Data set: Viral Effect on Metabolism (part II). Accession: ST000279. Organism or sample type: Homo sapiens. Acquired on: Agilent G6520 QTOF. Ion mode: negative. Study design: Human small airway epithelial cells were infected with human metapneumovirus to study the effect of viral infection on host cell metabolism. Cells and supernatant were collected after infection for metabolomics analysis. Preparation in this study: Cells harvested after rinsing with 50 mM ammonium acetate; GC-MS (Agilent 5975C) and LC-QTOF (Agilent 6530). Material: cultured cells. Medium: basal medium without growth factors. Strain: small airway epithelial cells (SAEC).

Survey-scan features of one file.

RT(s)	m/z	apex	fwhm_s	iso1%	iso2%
136	183.010	3.4e3	12	-	-
136	347.170	3.1e3	10	-	-
136	271.226	2.6e3	17	-	-
136	157.064	2.5e3	9	-	-
137	293.179	1.2e5	12	16	7
137	235.043	5.9e4	11	14	6
137	172.958	4.9e4	13	-	-
137	207.012	2.1e4	11	13	8
137	325.184	2.1e4	12	19	10
137	249.055	1.9e4	10	14	-
137	233.045	1.2e4	14	15	-
137	186.974	1.0e4	13	-	-
137	225.060	9.1e3	12	17	-
137	261.060	8.5e3	14	-	-
137	116.929	6.4e3	12	13	-
137	339.201	6.0e3	12	25	-
137	173.957	5.3e3	13	-	-
137	237.092	5.0e3	12	-	-
137	351.095	4.5e3	14	27	-
137	168.965	4.0e3	12	-	-
137	255.026	3.1e3	13	-	-
137	262.072	3.0e3	13	-	-
137	263.066	2.9e3	7	-	-
137	275.098	2.9e3	16	-	-
137	253.079	2.9e3	8	-	-
137	250.062	2.8e3	10	-	-
137	185.029	2.6e3	12	-	-
138	311.168	2.4e4	12	23	10
138	136.937	1.0e4	13	-	-
138	165.023	4.6e3	17	-	-
138	232.924	4.5e3	12	-	-
138	239.074	3.9e3	13	-	-
138	196.998	3.6e3	11	-	-
138	156.993	2.6e3	11	-	-
139	121.032	5.7e3	24	-	-
139	269.245	3.6e3	22	29	-
139	312.986	2.8e3	12	-	-
139	1034.991	2.7e3	22	-	-
139	215.037	2.6e3	15	-	-
140	154.947	3.4e4	13	-	-
140	284.267	1.1e4	20	-	-
140	174.957	4.6e3	14	-	-
140	365.109	4.0e3	15	-	-
140	194.940	3.1e3	14	-	-
141	156.947	3.5e3	13	-	-
141	882.998	2.8e3	15	33	-
142	119.036	1.2e5	20	7	-
142	982.991	8.6e4	14	21	4
142	966.996	7.1e4	15	19	4
142	966.000	4.2e4	16	-	-
142	996.011	2.3e4	19	23	6
142	940.001	1.8e4	12	22	5
142	285.047	1.2e4	13	-	-
142	1033.987	1.1e4	55	-	-
142	125.008	1.1e4	11	-	-
142	955.971	1.0e4	16	23	35
142	253.217	5.8e3	20	-	-
142	155.947	3.8e3	13	-	-
142	715.973	3.2e3	13	-	-
142	137.029	3.2e3	15	-	-
142	291.100	2.7e3	15	-	-
142	292.890	2.6e3	10	-	-
143	271.029	3.8e3	50	-	-
144	235.181	1.2e4	6	-	-
145	283.084	5.8e3	32	17	-
145	357.119	4.3e3	4	-	-
146	233.154	1.7e4	4	-	-
146	191.021	2.8e3	8	-	-
147	407.278	2.8e3	19	-	-
149	271.080	2.6e3	6	-	-
151	894.945	3.0e3	8	-	-
152	844.946	4.5e3	9	17	-
152	158.057	3.4e3	20	-	-
153	794.949	4.9e3	10	23	-
155	744.953	3.9e3	12	-	-
156	694.957	3.1e3	17	-	-
158	644.958	2.9e3	19	21	-
159	375.131	5.6e3	25	24	-
162	411.106	4.0e3	39	-	-
162	594.962	2.8e3	21	-	-
162	544.964	2.8e3	26	-	-
163	255.088	1.2e4	49	19	-
164	380.975	2.5e3	37	-	-
169	263.043	2.7e3	73	-	-
170	794.949	3.0e3	36	22	-
174	330.982	3.6e3	43	-	-
175	280.985	4.5e3	49	-	-
182	230.989	4.7e3	59	-	-
183	248.048	2.9e3	58	-	-
192	180.991	3.7e3	69	-	-
192	351.221	3.1e3	13	-	-
193	421.225	5.5e3	10	23	-
195	321.210	3.5e3	13	-	-
195	130.993	3.3e3	78	-	-
197	377.234	3.2e3	7	-	-
198	307.194	5.0e3	11	-	-
198	337.218	2.8e3	6	-	-
203	209.068	1.7e4	101	-	-
203	272.065	4.7e3	85	-	-
205	293.179	1.6e4	18	18	7
